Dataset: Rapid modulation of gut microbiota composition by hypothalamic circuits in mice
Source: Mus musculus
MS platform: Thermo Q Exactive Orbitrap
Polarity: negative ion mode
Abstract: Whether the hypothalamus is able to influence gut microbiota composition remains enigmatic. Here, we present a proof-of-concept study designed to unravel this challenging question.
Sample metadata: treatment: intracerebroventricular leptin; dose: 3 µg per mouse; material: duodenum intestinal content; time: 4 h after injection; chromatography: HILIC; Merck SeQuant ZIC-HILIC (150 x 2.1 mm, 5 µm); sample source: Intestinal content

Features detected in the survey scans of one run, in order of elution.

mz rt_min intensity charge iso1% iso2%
244.1667 17.08 2.3e5 - - -
237.9503 17.08 6.2e4 - - -
143.0361 17.08 4.1e4 - - -
172.0989 17.08 4.1e4 - - -
229.1561 17.08 3.8e4 - - -
118.0241 17.08 2.7e4 - - -
181.9386 17.14 7.9e4 - - -
208.9740 17.14 4.5e4 - - -
62.9854 17.14 3.6e4 - - -
224.0415 17.14 3.5e4 - - -
255.1099 17.19 4.0e5 - - -
116.0729 17.19 7.7e4 - - -
63.9926 17.19 6.7e4 - - -
88.0412 17.19 6.3e4 - - -
154.0586 17.19 3.7e4 - - -
226.9966 17.19 3.4e4 - - -
84.0097 17.24 4.6e4 - - -
217.9922 17.24 4.5e4 - - -
243.0624 17.24 4.0e4 - - -
116.9085 17.24 4.0e4 - - -
229.9375 17.24 3.8e4 - - -
245.0542 17.24 3.1e4 - - -
90.9812 17.30 4.4e5 - - -
90.9883 17.30 6.3e4 - - -
98.0256 17.30 6.0e4 - - -
176.9179 17.30 5.2e4 - - -
146.0294 17.30 3.3e4 - - -
210.9321 17.35 5.8e4 - - -
343.1989 17.35 3.4e4 - - -
127.0527 17.40 3.6e4 - - -
181.9482 17.40 3.6e4 - - -
780.4235 17.40 3.2e4 - - -
164.9580 17.51 5.6e4 - - -
242.9437 17.51 4.1e4 - - -
145.9509 17.51 3.3e4 - - -
666.1628 17.51 2.7e4 - - -
164.9485 17.56 6.9e4 - - -
239.0777 17.56 6.8e4 - - -
143.0362 17.56 3.9e4 - - -
163.8407 17.56 3.9e4 - - -
126.8822 17.56 3.4e4 - - -
282.1206 17.62 2.4e5 - - -
115.0161 17.62 5.2e4 - - -
139.0049 17.62 5.0e4 - - -
265.9505 17.62 4.1e4 - - -
235.9265 17.62 3.9e4 - - -
90.9683 17.62 3.3e4 - - -
177.0415 17.62 2.7e4 - - -
91.0285 17.67 2.9e5 - - -
227.0776 17.67 5.7e4 - - -
119.0362 17.67 5.3e4 - - -
194.1042 17.67 4.8e4 - - -
163.0412 17.67 4.3e4 - - -
204.9249 17.67 3.7e4 - - -
211.0843 17.72 2.0e5 - - -
268.1049 17.72 1.9e5 - - -
159.9730 17.72 1.1e5 - - -
172.9424 17.72 2.8e4 - - -
68.9958 17.78 4.0e5 - - -
241.0945 17.78 2.1e5 - - -
313.0984 17.78 4.6e4 - - -
170.9453 17.78 3.9e4 - - -
313.9308 17.78 3.7e4 - - -
227.1407 17.78 2.7e4 - - -
176.9177 17.83 1.4e5 - - -
173.0941 17.83 5.8e4 - - -
238.9319 17.83 3.4e4 - - -
217.9924 17.83 2.6e4 - - -
114.9911 17.89 6.4e4 - - -
94.0121 17.89 5.8e4 - - -
125.0368 17.89 4.5e4 - - -
224.0415 17.89 4.3e4 - - -
128.8793 17.89 3.9e4 - - -
146.9732 17.89 3.8e4 - - -
236.0051 17.89 3.5e4 - - -
316.9481 17.89 3.5e4 - - -
244.1414 17.94 1.5e5 - - -
194.0829 17.94 4.2e4 - - -
127.9405 17.94 3.8e4 - - -
158.8477 17.99 1.1e5 - - -
248.9219 17.99 9.7e4 - - -
220.9628 17.99 3.6e4 - - -
343.8938 17.99 3.6e4 - - -
182.8975 17.99 3.0e4 - - -
243.8993 18.05 4.1e4 - - -
257.8193 18.05 3.9e4 - - -
144.9245 18.05 3.7e4 - - -
185.0939 18.05 3.6e4 - - -
243.0095 18.05 3.4e4 - - -
274.1516 18.10 2.2e5 - - -
116.9085 18.10 4.2e4 - - -
347.1936 18.15 1.1e5 - - -
171.0786 18.15 2.8e4 - - -
303.1674 18.21 8.8e4 - - -
177.0414 18.21 4.9e4 - - -
216.1357 18.26 4.4e5 - - -
118.9053 18.26 5.7e4 - - -
84.9437 18.26 5.6e4 - - -
226.0652 18.26 4.9e4 - - -
91.0277 18.31 3.8e5 - - -
